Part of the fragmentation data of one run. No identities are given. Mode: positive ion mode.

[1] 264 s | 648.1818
m/z       Relative
149.0603  6
333.0632  37
334.0692  9
337.1056  100
338.1076  19

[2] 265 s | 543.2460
m/z       Relative
110.0725  14
120.0822  15
136.0754  100
137.0782  12
156.0778  57
159.0936  20
181.0972  41
209.0927  26
257.1292  8
302.1504  18
325.1300  8
328.1660  7
342.1541  14
373.1884  10

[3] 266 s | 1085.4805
m/z       Relative
110.0738  3
156.0773  18
159.0929  4
302.1498  3
328.1653  4
342.1576  5
373.1885  10
514.2467  10
515.2503  4
697.3074  8
714.3335  9
715.3388  3
902.4180  4
1085.4830 100

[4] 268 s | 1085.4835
m/z       Relative
110.0737  5
156.0766  14
159.0917  10
302.1547  5
342.1469  7
373.1904  11
502.2688  6
514.2438  11
515.2450  11
603.3161  6
697.3101  11
714.3405  6
773.4271  6
1085.4840 100

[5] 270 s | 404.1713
m/z       Relative
119.0491  15
147.0455  26
148.0468  5
149.0595  5
175.0395  89
176.0429  8
179.0685  5
207.0664  100
208.0710  19

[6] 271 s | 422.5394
m/z       Relative
131.0029  70
136.0741  33
149.0138  100
152.9992  24
167.0231  43
413.9798  25

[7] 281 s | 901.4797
m/z       Relative
129.0565  17
147.0643  14
251.1811  30
269.1908  100
270.1940  23
287.1996  64
288.2054  18
395.2942  15
413.3070  37
414.3083  23
431.3177  33
593.3672  14
739.4263  48
740.4331  19

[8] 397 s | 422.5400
m/z       Relative
112.9943  13
131.0022  38
149.0131  100
167.0253  15

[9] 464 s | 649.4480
m/z       Relative
337.1047  100
338.1074  15
649.4492  74

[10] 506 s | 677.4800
m/z       Relative
337.1077  14
338.1054  3
365.1380  28
366.1386  6
367.1457  1
677.4811  100

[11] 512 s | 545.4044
m/z       Relative
337.1035  7
545.4028  100

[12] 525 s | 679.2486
m/z       Relative
337.1042  38
338.1093  9
365.1371  100
366.1399  23

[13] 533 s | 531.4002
m/z       Relative
247.2488  5
264.2704  100
265.2581  26
282.2791  28
306.2804  30
307.2797  8
324.2909  28
325.2948  9
366.3029  22
367.3075  7
384.3099  13
385.3203  6
426.3223  65
427.3253  27

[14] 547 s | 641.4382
m/z       Relative
337.1037  7
389.2502  4
641.4336  100

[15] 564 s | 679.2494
m/z       Relative
337.1049  48
338.1089  9
365.1356  100
366.1396  28

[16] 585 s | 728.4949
m/z       Relative
337.1044  100
338.1075  18
413.2759  4
728.4985  82

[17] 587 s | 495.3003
m/z       Relative
363.1982  1
495.3008  100

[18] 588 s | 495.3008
m/z       Relative
242.2846  2
495.3000  100

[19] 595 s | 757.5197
m/z       Relative
365.1383  6
447.2876  3
621.4152  3
757.5154  100

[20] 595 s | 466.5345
m/z       Relative
332.0952  4
466.5358  100

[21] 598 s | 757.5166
m/z       Relative
337.0994  5
617.5482  5
755.4530  5
757.5200  100

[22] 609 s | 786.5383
m/z       Relative
157.1040  4
184.0749  5
337.1035  9
365.1415  5
366.1359  4
447.2928  3
563.3782  5
621.4088  3
786.5372  100

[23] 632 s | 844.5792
m/z       Relative
117.0932  3
175.1294  3
337.1057  13
338.1115  3
365.1404  3
447.2897  3
505.3357  3
563.3848  3
621.4130  3
844.5784  100

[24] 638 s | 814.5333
m/z       Relative
200.1255  4
337.1037  8
475.2922  4
591.3702  5
649.4169  3
707.4612  5
765.4971  4
791.5262  4
814.5355  100

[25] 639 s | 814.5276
m/z       Relative
87.0442   6
337.1031  17
338.1111  5
417.2369  5
475.2939  4
649.4194  4
707.4604  5
791.5356  5
812.0619  4
814.5312  100

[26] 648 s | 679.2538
m/z       Relative
190.9064  5
337.1078  55
338.1087  13
365.1368  100
366.1401  29
677.4156  4

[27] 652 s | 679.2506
m/z       Relative
337.1052  51
338.1120  9
365.1374  100
366.1393  23
367.1473  6

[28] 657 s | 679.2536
m/z       Relative
337.1053  62
338.1089  8
365.1367  100
366.1402  23
677.4305  5

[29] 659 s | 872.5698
m/z       Relative
87.0468   4
190.9033  5
200.1242  4
337.1056  5
365.1362  6
475.2870  3
533.3310  3
649.4197  4
707.4521  3
872.5753  100

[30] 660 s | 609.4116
m/z       Relative
337.1090  6
389.2505  5
609.4119  100

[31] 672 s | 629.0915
m/z       Relative
135.0035  5
190.9002  6
337.1000  5
409.2728  4
438.2830  6
447.2942  5
505.3256  6
629.0946  100

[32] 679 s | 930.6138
m/z       Relative
87.0456   4
99.0805   4
200.1218  4
337.1088  7
475.2933  6
533.3255  6
591.3741  4
649.4103  5
707.4534  5
765.4958  4
823.5346  3
928.1306  4
928.6448  3
930.6161  100

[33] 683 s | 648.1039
m/z       Relative
337.1056  100
338.1075  10
648.1057  22

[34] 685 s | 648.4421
m/z       Relative
337.1052  100
338.1089  12
648.4385  38

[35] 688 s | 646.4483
m/z       Relative
135.0054  5
337.1054  100
447.2987  4
467.3075  5
475.2850  4
621.4224  5
632.0983  5

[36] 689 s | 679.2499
m/z       Relative
337.1068  58
338.1076  9
365.1362  100
366.1414  18
367.1462  4
677.4115  5

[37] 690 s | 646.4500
m/z       Relative
132.9883  4
135.0016  5
175.1320  6
337.1055  100
338.0944  4
475.2892  4
533.3337  4
632.0820  5
632.4218  5

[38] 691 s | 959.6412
m/z       Relative
186.1244  4
337.0987  9
359.2063  3
591.3752  4
649.4113  6
707.4601  6
765.4962  4
823.5381  4
881.5828  3
957.1573  6
957.6559  4
959.6374  100

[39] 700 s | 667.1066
m/z       Relative
135.0042  11
158.9669  5
337.1043  7
389.2550  6
510.8246  5
533.3309  5
651.4340  8
667.1064  100

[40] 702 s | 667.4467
m/z       Relative
135.0047  5
337.1049  5
380.2455  3
409.2668  4
417.2474  5
423.2666  5
452.2873  4
452.7862  3
505.3376  4
539.3381  3
649.4053  5
651.7624  4
652.1014  7
667.4462  100

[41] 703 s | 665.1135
m/z       Relative
117.0906  60
135.0024  100
337.1060  61
395.2570  49
447.2879  57
467.3100  69
475.2896  76
481.3081  79
533.3285  88
621.4181  49
651.4367  73
651.7735  58
652.0969  62
652.4406  48

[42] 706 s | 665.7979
m/z       Relative
87.0466   56
135.0017  62
233.1722  44
337.1020  52
380.2516  39
409.2641  100
447.2962  52
452.2902  49
563.3675  43
621.4114  53
651.4338  49
651.7671  91

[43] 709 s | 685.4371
m/z       Relative
135.0033  1
685.4374  100

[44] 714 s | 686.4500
m/z       Relative
99.0827   4
135.0029  5
337.1046  4
417.2466  6
423.2634  4
452.2820  6
452.7880  4
475.2833  4
533.3375  5
670.7806  4
671.1192  6
671.4589  5
683.4393  5
686.4509  100

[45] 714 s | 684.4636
m/z       Relative
135.0018  46
337.1006  85
338.1198  31
365.1308  49
366.1420  98
367.1445  100
394.2459  38
417.2545  57
475.2915  37
533.3213  35
670.7713  51
671.1138  81
671.4517  73
671.7872  45

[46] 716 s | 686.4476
m/z       Relative
132.9867  3
135.0039  5
337.1077  8
394.2459  3
423.2638  4
452.2834  3
487.3220  3
510.3233  4
533.3325  3
591.3807  3
649.3967  3
671.1207  4
671.7858  3
686.4515  100

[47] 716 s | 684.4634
m/z       Relative
135.0057  88
158.9658  44
179.0270  50
186.1253  58
200.1243  48
337.1039  79
338.1084  52
365.1306  66
366.1425  87
367.1433  48
423.2687  71
452.2882  100
539.3508  53
670.7805  59

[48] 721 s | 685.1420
m/z       Relative
135.0033  82
337.1102  87
389.2441  54
417.2492  54
438.2888  52
438.7881  76
447.2897  54
467.3037  50
505.3434  50
670.7815  69
671.1235  100
671.4480  57
683.4332  67

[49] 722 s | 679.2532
m/z       Relative
337.1046  44
338.1064  13
365.1363  100
366.1397  30

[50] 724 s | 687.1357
m/z       Relative
132.9900  4
135.0050  9
337.1052  6
380.2454  3
409.2656  4
452.2840  4
525.3539  4
622.4121  4
671.1199  4
679.4579  4
683.4315  3
685.3876  3
685.4367  23
687.1354  100

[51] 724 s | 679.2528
m/z       Relative
337.1050  57
338.1078  11
365.1364  100
366.1396  19

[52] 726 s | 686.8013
m/z       Relative
135.0022  4
313.2058  4
337.1036  4
409.2685  5
447.2901  4
683.4360  5
686.7997  100

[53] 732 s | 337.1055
m/z       Relative
135.0043  15
337.1054  100

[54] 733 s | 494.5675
m/z       Relative
135.0030  12
491.3149  3
494.5655  100

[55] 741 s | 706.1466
m/z       Relative
135.0028  8
337.1060  9
338.1067  6
365.0834  5
365.1377  82
366.1370  12
706.1437  100

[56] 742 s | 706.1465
m/z       Relative
99.0821   5
135.0039  15
157.1113  5
337.1038  8
342.2221  5
365.1368  79
366.1386  11
409.2718  6
447.2892  6
467.3196  5
706.1458  100

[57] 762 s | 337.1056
m/z       Relative
135.0040  16
337.1053  100

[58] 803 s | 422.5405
m/z       Relative
100.9938  10
112.9909  17
131.0029  83
149.0119  100
167.0227  21
331.9569  12
377.0166  10

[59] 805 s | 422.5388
m/z       Relative
131.0021  100
149.0125  90
167.0231  66
297.9959  19
415.9741  21

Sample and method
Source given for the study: food fermentation metagenome
Instrument: maXis
Preparation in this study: Ethanol extraction of fermented liquids; C18 reversed-phase UHPLC, Bruker maXis Impact, positive polarity LC-MS/MS.
Sample: method: C18 RP-UHPLC, positive mode, maXis Impact; extract: ethanol
Study: GFOP - Food - Plate3 fermentedLQ
